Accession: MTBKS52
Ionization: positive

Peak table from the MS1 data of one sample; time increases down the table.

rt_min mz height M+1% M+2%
11.78 241.877 1.2e1 - -
11.79 143.959 3.3e1 - -
11.79 184.981 3.0e1 - -
11.79 158.007 2.5e1 - -
11.81 111.524 2.3e1 - -
11.81 130.969 1.7e1 - -
11.81 504.232 1.3e1 - -
11.82 141.961 3.7e1 - -
11.82 112.518 1.7e1 - -
11.82 366.349 1.4e1 - -
11.85 113.967 3.6e1 - -
11.86 184.979 2.7e1 - -
11.86 241.883 1.6e1 - -
11.86 137.966 1.2e1 - -
11.88 158.963 4.9e1 - -
11.88 490.227 1.8e1 - -
11.89 182.970 1.7e1 - -
11.90 336.241 7.5e1 - -
11.90 489.116 3.5e1 - -
11.90 471.204 3.2e1 - -
11.90 111.986 1.3e1 - -
11.91 101.076 1.5e1 - -
11.92 489.234 5.5e1 - -
11.92 507.235 3.5e1 - -
11.92 486.108 2.0e1 - -
11.92 469.100 1.6e1 - -
11.92 137.966 1.5e1 - -
11.92 472.218 1.5e1 - -
11.92 415.198 6.9e1 - -
11.92 487.113 2.8e1 - -
11.93 143.958 3.0e1 - -
11.93 939.432 1.3e1 - -
11.94 261.213 6.2e1 - -
11.95 455.188 7.0e1 33 -
11.95 471.217 2.9e1 - -
11.96 416.205 2.2e1 27 -
11.96 128.949 1.8e1 - -
11.96 279.213 1.5e1 - -
11.97 545.350 1.8e1 - -
11.98 140.994 2.4e1 - -
11.98 113.017 2.2e1 - -
11.99 130.971 1.7e1 - -
12.01 115.968 2.9e1 - -
12.01 680.366 1.3e1 - -
12.01 277.203 1.2e1 - -
12.02 313.228 5.3e1 - -
12.02 484.348 2.9e1 - -
12.02 672.363 1.7e1 - -
12.03 484.359 3.2e1 - -
12.03 322.281 2.3e1 - -
12.03 145.959 1.4e1 - -
12.03 839.423 1.4e1 - -
12.03 139.990 5.0e1 - -
12.03 379.283 3.4e1 - -
12.03 468.347 1.7e1 - -
12.04 380.311 4.7e1 - -
12.04 445.285 4.3e1 - -
12.04 410.323 2.4e1 - -
12.04 434.218 1.5e1 - -
12.05 396.316 2.9e1 - -
12.05 424.330 2.9e1 - -
12.05 113.021 1.9e1 - -
12.05 358.241 1.9e1 - -
12.05 165.984 1.4e1 - -
12.07 140.999 2.3e1 - -
12.08 110.021 2.7e1 - -
12.08 101.075 1.6e1 - -
12.11 436.255 5.2e1 - -
12.11 476.238 2.6e1 - -
12.11 145.952 1.4e1 - -
12.12 437.270 2.1e1 - -
12.14 130.973 1.3e1 - -
12.15 518.285 7.5e1 - -
12.15 580.246 3.2e1 - -
12.15 140.992 2.1e1 - -
12.15 115.965 2.1e1 - -
12.15 154.973 1.9e1 - -
12.17 597.251 5.0e1 - -
12.17 113.965 3.1e1 - -
12.17 297.130 2.5e1 - -
12.17 653.169 1.2e1 - -
12.18 141.962 3.2e1 - -
12.18 184.982 3.1e1 - -
12.18 497.617 1.4e1 - -
12.19 480.277 5.7e1 43 -
12.19 513.268 3.0e1 - -
12.19 110.024 2.6e1 - -
12.19 130.009 1.3e1 - -
12.19 339.279 1.3e1 - -
12.19 538.278 1.3e1 - -
12.20 491.132 1.3e1 - -
12.21 261.212 1.6e1 - -
12.22 361.215 5.4e1 - -
12.22 356.274 1.8e1 - -
12.23 384.290 4.7e1 - -
12.24 141.001 2.0e1 - -
12.25 277.202 5.8e1 - -
12.25 433.209 4.9e1 - -
12.25 165.990 1.6e1 - -
12.25 412.176 1.5e1 - -
12.25 115.967 2.2e1 - -
12.25 679.362 1.3e1 - -
12.25 434.206 1.3e1 - -
12.25 145.954 1.3e1 - -
12.26 140.995 2.1e1 - -
12.26 138.980 1.2e1 - -
12.28 335.242 5.6e1 - -
12.28 141.961 3.8e1 - -
12.29 158.960 4.2e1 - -
12.29 113.970 3.2e1 - -
12.30 111.523 3.8e1 - -
12.30 337.254 1.3e1 - -
12.30 434.218 1.3e1 - -
12.33 113.966 3.7e1 - -
12.33 117.960 1.6e1 - -
12.33 142.989 1.3e1 - -
12.37 703.325 1.8e1 - -
12.38 130.972 1.3e1 - -
12.39 143.961 3.3e1 - -
12.39 186.970 3.1e1 - -
12.40 140.997 2.1e1 - -
12.40 130.006 1.2e1 - -
12.41 158.962 4.2e1 - -
12.41 182.970 3.0e1 - -
12.41 433.218 2.1e1 - -
12.41 335.244 7.4e1 - -
12.41 141.964 3.9e1 - -
12.41 241.880 1.5e1 - -
12.41 117.965 1.2e1 - -
12.42 113.970 2.8e1 - -
12.42 101.078 1.6e1 - -
12.42 154.969 1.4e1 - -
12.42 130.969 1.3e1 - -
12.47 184.983 4.1e1 - -
12.49 130.974 1.3e1 - -
12.51 115.966 2.3e1 - -
12.52 165.982 1.4e1 - -
12.52 100.015 1.3e1 - -
12.52 113.970 3.1e1 - -
12.52 112.519 2.5e1 - -
12.52 140.996 2.5e1 - -
12.53 111.523 3.7e1 - -
12.54 279.154 1.3e1 - -
12.55 241.875 1.9e1 - -
12.55 144.986 1.3e1 - -
12.57 149.024 4.8e1 - -
12.58 145.955 2.1e1 - -
12.58 839.454 1.3e1 - -
12.59 158.005 2.3e1 - -
12.61 186.975 3.0e1 - -
12.63 158.003 2.3e1 - -
12.63 165.990 1.6e1 - -
12.63 473.311 1.5e1 - -
12.63 128.956 1.3e1 - -
12.64 141.961 3.6e1 - -
12.65 113.970 2.6e1 - -
12.66 340.343 2.8e1 - -
12.66 137.969 1.6e1 - -
12.67 143.960 4.2e1 - -
12.67 115.968 3.0e1 - -
12.67 637.167 1.8e1 - -
12.69 546.271 2.6e1 - -
12.71 839.418 1.7e1 - -
12.72 143.964 3.7e1 - -
12.72 140.997 3.1e1 - -
12.72 429.293 1.8e1 - -
12.74 588.309 3.2e1 - -
12.74 622.314 2.1e1 - -
12.74 622.327 2.8e1 - -
12.74 154.961 1.6e1 - -
12.74 138.971 1.3e1 - -
12.75 340.339 3.1e1 - -
12.76 186.975 3.6e1 - -
12.77 110.022 3.0e1 - -
12.78 113.018 2.6e1 - -
12.78 112.517 1.9e1 - -
12.79 117.966 1.5e1 - -
12.79 125.967 1.2e1 - -
12.80 111.525 4.2e1 - -
12.81 145.952 1.7e1 - -
12.81 142.990 1.6e1 - -
12.82 143.962 3.7e1 - -
12.83 184.986 4.4e1 - -
12.85 100.015 1.6e1 - -
12.86 113.967 2.7e1 - -
12.86 145.958 1.6e1 - -
12.87 158.002 1.6e1 - -
12.90 113.970 2.5e1 - -
12.91 113.020 2.8e1 15 -
12.91 158.963 2.7e1 - -
12.91 145.952 1.6e1 - -
12.92 473.234 6.5e1 - -
12.92 604.173 1.4e1 - -
12.93 491.243 6.5e1 - -
12.93 563.159 2.0e1 - -
12.93 1017.463 1.7e1 - -
12.93 128.951 1.2e1 - -
12.94 182.966 3.1e1 - -
12.94 532.227 2.8e1 - -
12.94 567.151 2.1e1 - -
